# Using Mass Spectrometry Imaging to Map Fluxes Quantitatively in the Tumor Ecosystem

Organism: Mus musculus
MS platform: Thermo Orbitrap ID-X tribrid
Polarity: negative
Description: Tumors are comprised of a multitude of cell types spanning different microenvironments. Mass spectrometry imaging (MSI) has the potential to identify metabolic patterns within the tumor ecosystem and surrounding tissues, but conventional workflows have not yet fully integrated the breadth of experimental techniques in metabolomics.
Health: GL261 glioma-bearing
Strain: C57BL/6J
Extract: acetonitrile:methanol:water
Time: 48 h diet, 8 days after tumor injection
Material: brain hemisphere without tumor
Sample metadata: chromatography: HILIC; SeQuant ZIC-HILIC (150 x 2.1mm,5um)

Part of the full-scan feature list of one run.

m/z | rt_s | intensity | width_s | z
219.051 | 374 | 5.8e3 | 10 | -
93.019 | 374 | 5.6e3 | 12 | -
92.022 | 374 | 5.6e3 | 30 | -
694.251 | 374 | 4.9e3 | 7 | -
107.934 | 374 | 4.3e3 | 21 | -
71.014 | 374 | 3.6e3 | 9 | -
214.044 | 374 | 3.4e3 | 7 | -
227.202 | 374 | 2.4e3 | 17 | -
127.897 | 374 | 2.3e3 | 7 | -
162.982 | 374 | 2.1e3 | 21 | -
111.020 | 374 | 1.9e3 | 19 | -
793.173 | 375 | 3.0e4 | 7 | 1
403.149 | 375 | 2.5e4 | 7 | -
148.050 | 375 | 2.1e4 | 7 | -
699.285 | 375 | 2.0e4 | 7 | 1
830.356 | 375 | 1.7e4 | 5 | 1
103.004 | 375 | 1.7e4 | 9 | -
328.059 | 375 | 1.5e4 | 10 | -
101.024 | 375 | 1.4e4 | 34 | -
76.519 | 375 | 1.3e4 | 10 | -
288.066 | 375 | 1.3e4 | 10 | -
744.228 | 375 | 9.6e3 | 7 | -
271.061 | 375 | 8.3e3 | 7 | -
437.146 | 375 | 6.9e3 | 7 | -
156.946 | 375 | 6.8e3 | 14 | -
153.532 | 375 | 6.5e3 | 10 | -
210.088 | 375 | 5.8e3 | 9 | -
159.030 | 375 | 5.3e3 | 15 | -
121.029 | 375 | 3.9e3 | 62 | -
76.520 | 375 | 3.9e3 | 10 | -
199.170 | 375 | 3.6e3 | 12 | -
202.079 | 375 | 2.2e3 | 7 | -
91.030 | 375 | 1.8e3 | 21 | -
277.116 | 377 | 1.5e4 | 7 | -
299.098 | 377 | 1.2e4 | 9 | -
173.009 | 377 | 8.6e3 | 10 | -
121.041 | 377 | 6.0e3 | 17 | -
306.060 | 377 | 5.2e3 | 10 | -
74.991 | 377 | 5.1e3 | 31 | -
73.568 | 377 | 4.4e3 | 10 | -
228.099 | 377 | 3.7e3 | 10 | -
170.046 | 377 | 3.4e3 | 12 | -
133.014 | 377 | 3.2e3 | 17 | -
142.051 | 377 | 2.4e3 | 52 | -
102.055 | 379 | 3.0e4 | 5 | -
146.041 | 379 | 2.5e4 | 10 | -
93.001 | 379 | 1.5e4 | 15 | -
144.067 | 379 | 1.3e4 | 9 | -
540.055 | 379 | 1.3e4 | 10 | -
146.040 | 379 | 1.2e4 | 7 | -
189.040 | 379 | 8.6e3 | 14 | -
146.037 | 379 | 7.9e3 | 9 | -
87.009 | 379 | 7.2e3 | 31 | -
146.053 | 379 | 6.9e3 | 12 | -
146.033 | 379 | 6.1e3 | 10 | -
245.971 | 379 | 4.5e3 | 9 | -
146.061 | 379 | 3.5e3 | 9 | -
811.164 | 379 | 3.2e3 | 7 | -
73.567 | 379 | 2.4e3 | 10 | -
809.158 | 381 | 2.9e4 | 10 | -
147.043 | 381 | 2.3e4 | 9 | -
147.030 | 381 | 1.9e4 | 9 | -
173.496 | 381 | 1.5e4 | 9 | -
205.035 | 381 | 5.0e3 | 12 | -
145.518 | 381 | 2.5e3 | 9 | -
87.003 | 381 | 1.7e3 | 14 | -
168.028 | 382 | 3.0e4 | 10 | -
189.040 | 382 | 1.0e4 | 7 | -
231.062 | 382 | 9.6e3 | 9 | -
331.055 | 382 | 3.9e3 | 9 | -
146.088 | 382 | 3.7e3 | 9 | -
183.971 | 382 | 3.2e3 | 7 | -
357.134 | 382 | 2.8e3 | 7 | -
147.044 | 384 | 2.1e4 | 5 | -
75.009 | 384 | 7.6e3 | 10 | -
328.059 | 384 | 6.7e3 | 7 | -
194.906 | 384 | 4.5e3 | 10 | -
191.056 | 384 | 3.5e3 | 9 | -
267.073 | 384 | 2.0e3 | 10 | -
147.030 | 386 | 2.7e4 | 9 | -
132.029 | 386 | 1.4e4 | 9 | -
96.977 | 386 | 9.8e3 | 16 | -
77.970 | 386 | 7.4e3 | 10 | -
261.073 | 386 | 6.5e3 | 9 | -
127.051 | 387 | 2.0e4 | 17 | -
93.001 | 387 | 1.7e4 | 21 | -
114.019 | 387 | 1.6e4 | 7 | -
109.041 | 387 | 2.6e3 | 22 | -
146.059 | 389 | 2.0e4 | 9 | -
167.044 | 389 | 1.9e4 | 10 | -
128.055 | 389 | 1.1e4 | 7 | -
101.072 | 389 | 9.0e3 | 10 | -
145.055 | 389 | 4.5e3 | 7 | -
82.030 | 389 | 2.7e3 | 14 | -
86.025 | 389 | 2.0e3 | 7 | -
115.004 | 391 | 3.1e4 | 5 | -
112.040 | 391 | 2.5e4 | 7 | -
173.496 | 391 | 1.7e4 | 15 | -
131.054 | 391 | 1.5e4 | 9 | -
342.093 | 391 | 6.0e3 | 9 | -
